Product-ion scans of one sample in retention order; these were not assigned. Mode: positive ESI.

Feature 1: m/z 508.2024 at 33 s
#ProductMz	Rel. Int.
167.089	108
166.086	999
149.061	70
121.083	60
120.080	746

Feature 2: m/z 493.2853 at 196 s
#ProductMz	Rel. Int.
493.281	999
477.261	67
450.235	83
422.202	83
419.198	106
408.246	58
375.240	115
349.262	53
348.126	123
291.066	57
275.170	50
266.090	70
265.086	246
252.074	47
251.071	215
229.203	154
214.193	166
204.104	64
169.132	149
155.118	255
147.046	96
129.137	125
112.111	59
100.074	55

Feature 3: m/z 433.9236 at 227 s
#ProductMz	Rel. Int.
292.202	465
275.175	199
274.190	46
221.128	70
204.102	669
203.118	53
147.044	999
119.049	71

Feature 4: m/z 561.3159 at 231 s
#ProductMz	Rel. Int.
489.069	47
410.227	50
392.217	48
364.041	41
363.038	177
362.208	86
345.028	125
334.088	40
315.152	50
297.146	115
287.160	56
279.131	74
271.060	100
269.151	178
262.068	40
252.138	45
251.136	73
249.122	81
229.155	69
221.128	153
213.123	104
208.061	204
191.054	67
190.049	368
163.057	105
162.054	999
116.071	54

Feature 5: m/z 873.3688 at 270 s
#ProductMz	Rel. Int.
538.627	51
465.191	66
464.191	326
463.184	999
434.173	88
433.175	363
430.665	46
430.159	82
316.084	47
271.057	163
208.060	47
192.062	46
190.051	99
174.057	136
162.056	77
146.062	66

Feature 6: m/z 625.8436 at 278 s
#ProductMz	Rel. Int.
624.033	168
623.032	999
622.030	378
559.018	42
541.008	99
540.006	70
477.987	45

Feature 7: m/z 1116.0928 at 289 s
#ProductMz	Rel. Int.
704.398	138
686.394	55
593.315	66
592.320	310
591.312	999
573.304	79
460.221	88
457.247	82
442.207	77
370.210	51
347.193	162
332.158	124
260.157	74
245.132	115
217.133	87
216.096	54
177.052	69
162.056	76

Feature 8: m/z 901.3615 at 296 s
#ProductMz	Rel. Int.
901.366	999
899.531	113
899.453	45
899.357	78
779.461	71
769.962	48
715.427	50
589.263	50
578.364	80
370.212	108
367.170	45
269.162	58
257.126	67
242.151	194
207.069	58
178.058	48
177.053	116
131.117	65

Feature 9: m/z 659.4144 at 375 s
#ProductMz	Rel. Int.
659.413	999
657.396	206
482.367	46
333.204	52

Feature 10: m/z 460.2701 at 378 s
#ProductMz	Rel. Int.
415.211	60
281.138	46
136.085	54
135.081	519
133.062	51
129.051	66
120.089	127
119.086	999
107.087	79

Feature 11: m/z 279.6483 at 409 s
#ProductMz	Rel. Int.
276.052	52
258.042	61
246.985	72
240.097	86
228.979	241
216.978	215
210.967	125
199.975	68
198.967	292
190.964	90
184.074	999
181.963	77
180.957	200
172.948	152
166.062	79
163.015	80
162.947	123
158.040	57
154.942	192
149.012	167
139.028	175
136.931	193
131.002	170
125.001	249
121.014	56
112.992	192
104.107	460
95.087	84
86.099	92

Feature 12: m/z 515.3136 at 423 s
#ProductMz	Rel. Int.
513.317	256
460.256	134
459.249	999
459.160	48
353.193	59
314.273	65
313.275	198
184.073	110
146.982	207
104.107	236

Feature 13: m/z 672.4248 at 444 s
#ProductMz	Rel. Int.
672.420	104
185.077	149
184.073	999

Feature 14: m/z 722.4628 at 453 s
#ProductMz	Rel. Int.
719.466	58
705.484	78
705.450	51
688.458	77
673.420	49
466.222	49
291.231	207
247.203	89
185.080	76
184.074	999
177.115	138
133.085	156
124.993	53

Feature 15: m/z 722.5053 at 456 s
#ProductMz	Rel. Int.
722.503	341
706.487	78
705.485	93
689.465	43
688.457	60
335.260	45
292.234	78
291.232	353
248.209	91
247.206	365
209.119	44
184.074	999
177.114	140
165.088	69
147.082	80
134.088	42
133.084	322
121.065	66
89.061	150

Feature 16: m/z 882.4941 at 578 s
#ProductMz	Rel. Int.
882.494	573
880.493	73
578.514	44
307.988	44
306.983	164
305.980	999
303.984	41
283.999	130
283.021	66
268.005	62

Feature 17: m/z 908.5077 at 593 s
#ProductMz	Rel. Int.
908.508	490
629.547	63
306.982	157
305.981	999
303.989	83
283.996	90
283.020	113

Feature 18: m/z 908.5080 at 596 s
#ProductMz	Rel. Int.
908.507	513
629.551	44
603.532	46
307.983	47
306.981	232
305.981	999
305.935	54
303.985	67
283.997	70
283.022	146

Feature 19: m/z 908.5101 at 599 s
#ProductMz	Rel. Int.
908.512	500
630.551	54
604.545	47
307.984	40
306.983	163
305.980	999
303.989	55
283.998	67
283.022	69

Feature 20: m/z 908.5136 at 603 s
#ProductMz	Rel. Int.
908.506	560
630.549	40
629.557	47
603.535	44
307.985	62
306.982	171
305.979	999
303.988	55
283.018	90

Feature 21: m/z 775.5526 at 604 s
#ProductMz	Rel. Int.
772.514	45
633.569	46
632.572	143
631.566	243
505.337	65
389.308	113
389.256	64
339.292	51
233.169	42
195.000	40
185.074	79
184.074	999
175.130	77

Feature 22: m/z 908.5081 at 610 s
#ProductMz	Rel. Int.
908.506	575
603.539	46
307.979	53
306.980	144
305.981	999
303.991	78
283.995	55
283.016	100
104.107	43

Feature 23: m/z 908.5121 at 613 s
#ProductMz	Rel. Int.
908.508	541
906.507	46
629.555	49
604.542	46
306.983	223
305.981	999
284.001	48
283.022	94

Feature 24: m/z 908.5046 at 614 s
#ProductMz	Rel. Int.
908.506	566
630.549	41
603.535	46
307.982	94
306.979	89
305.980	999
303.982	66
283.998	49
283.019	106

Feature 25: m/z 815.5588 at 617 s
#ProductMz	Rel. Int.
815.560	423
813.611	54
812.613	67
185.077	92
184.073	999

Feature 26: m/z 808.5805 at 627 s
#ProductMz	Rel. Int.
808.588	401
806.581	51
805.576	55
751.517	40
750.512	102
749.510	217
626.518	76
625.515	179
604.529	59
603.537	139
184.073	999
146.983	300

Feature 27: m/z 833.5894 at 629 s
#ProductMz	Rel. Int.
795.536	41
738.494	51
737.505	54
680.467	67
679.462	82
621.416	95
575.506	50
563.376	102
506.340	44
505.333	90
447.298	136
389.251	91
291.217	43
233.176	91
186.125	69
185.081	51
184.073	999
175.131	50
157.122	62
124.999	42
117.091	137
115.074	47

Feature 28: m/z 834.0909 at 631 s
#ProductMz	Rel. Int.
795.540	53
737.505	44
621.411	67
575.507	71
563.382	109
505.333	66
447.292	52
331.206	46
233.173	50
184.074	999
117.090	95
115.076	56

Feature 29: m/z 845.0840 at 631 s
#ProductMz	Rel. Int.
845.086	999
843.571	108
842.657	79
659.609	100
563.370	61
505.343	108
184.073	573
157.104	70
117.091	128

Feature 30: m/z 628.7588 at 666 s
#ProductMz	Rel. Int.
628.760	999
621.411	57
563.371	106
505.321	58
496.333	52
467.312	94
447.291	73
409.780	49
389.256	45
342.222	48
331.210	58
117.089	76

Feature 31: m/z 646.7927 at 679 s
#ProductMz	Rel. Int.
621.411	882
563.385	647
525.849	408
505.334	999
496.330	500
467.810	449
467.317	443
447.291	724
438.792	494
438.295	688
409.275	846
389.252	948
380.250	398
175.133	413

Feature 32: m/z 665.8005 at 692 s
#ProductMz	Rel. Int.
621.421	478
563.373	757
525.354	642
505.334	775
496.316	654
467.809	533
467.317	466
447.290	720
438.800	484
438.291	472
409.768	460
409.266	757
389.250	805
380.238	999
351.221	539
117.094	787
115.961	763

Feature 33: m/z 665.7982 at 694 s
#ProductMz	Rel. Int.
621.426	631
563.373	780
554.377	999
505.339	795
496.333	691
467.801	527
467.304	740
447.298	984
438.289	830
409.273	915
389.251	591
380.248	462
371.237	591
342.216	432
273.187	636
264.268	785
186.121	626
117.091	457

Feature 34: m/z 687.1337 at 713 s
#ProductMz	Rel. Int.
687.135	999
685.435	163
685.335	21
679.457	61
621.408	50
563.388	54
525.357	49
505.335	41
496.827	46
496.336	31
495.325	29
467.309	29
458.296	24
447.296	49
438.785	29
438.292	118
410.267	20
409.768	41
409.270	61
389.255	49
380.249	82
371.242	24
351.728	24
351.222	50
313.198	40
176.136	26
175.134	42
157.125	20
117.092	49
99.079	27

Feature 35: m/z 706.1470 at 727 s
#ProductMz	Rel. Int.
706.148	999
680.464	46
671.471	48
641.518	69
621.419	57
583.390	56
563.364	72
525.851	86
525.354	67
505.330	66
496.335	85
467.807	51
467.307	88
447.295	69
438.787	47
438.290	96
409.267	57
389.246	75
186.120	58
157.101	62

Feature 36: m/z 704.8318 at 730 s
#ProductMz	Rel. Int.
680.462	390
679.465	592
622.421	305
621.414	691
583.898	290
583.401	269
563.378	418
525.852	411
525.355	269
505.340	429
496.832	276
496.330	776
467.805	330
467.309	999
447.292	531
438.288	478
429.298	276
409.768	436
409.266	460
400.763	287
389.250	659
380.745	531
380.243	421
371.242	383
233.166	290
186.125	347
157.100	400
137.107	301
117.091	478

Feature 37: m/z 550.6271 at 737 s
#ProductMz	Rel. Int.
550.628	999
550.534	46

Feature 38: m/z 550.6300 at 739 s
#ProductMz	Rel. Int.
550.627	999

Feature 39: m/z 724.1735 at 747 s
#ProductMz	Rel. Int.
583.399	655
467.315	999
447.294	655
438.794	814
389.249	798

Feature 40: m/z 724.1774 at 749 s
#ProductMz	Rel. Int.
685.433	554
679.453	536
563.375	469
554.370	627
525.354	536
505.334	835
496.330	822
467.815	767
438.278	639
409.267	792
389.254	621
380.244	999

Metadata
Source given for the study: food metagenome
Instrument: maXis
Preparation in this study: Ethanol extraction of food samples; C18 reversed-phase UHPLC on a Bruker maXis Impact, positive-mode LC-MS/MS.
Extract: ethanol
Food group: Grain_mixtures_zoo_foods_corn_base
Material: large parrot food, apple paradise 64
Method: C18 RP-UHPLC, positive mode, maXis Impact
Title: GFOP - Food - Plate15 grain
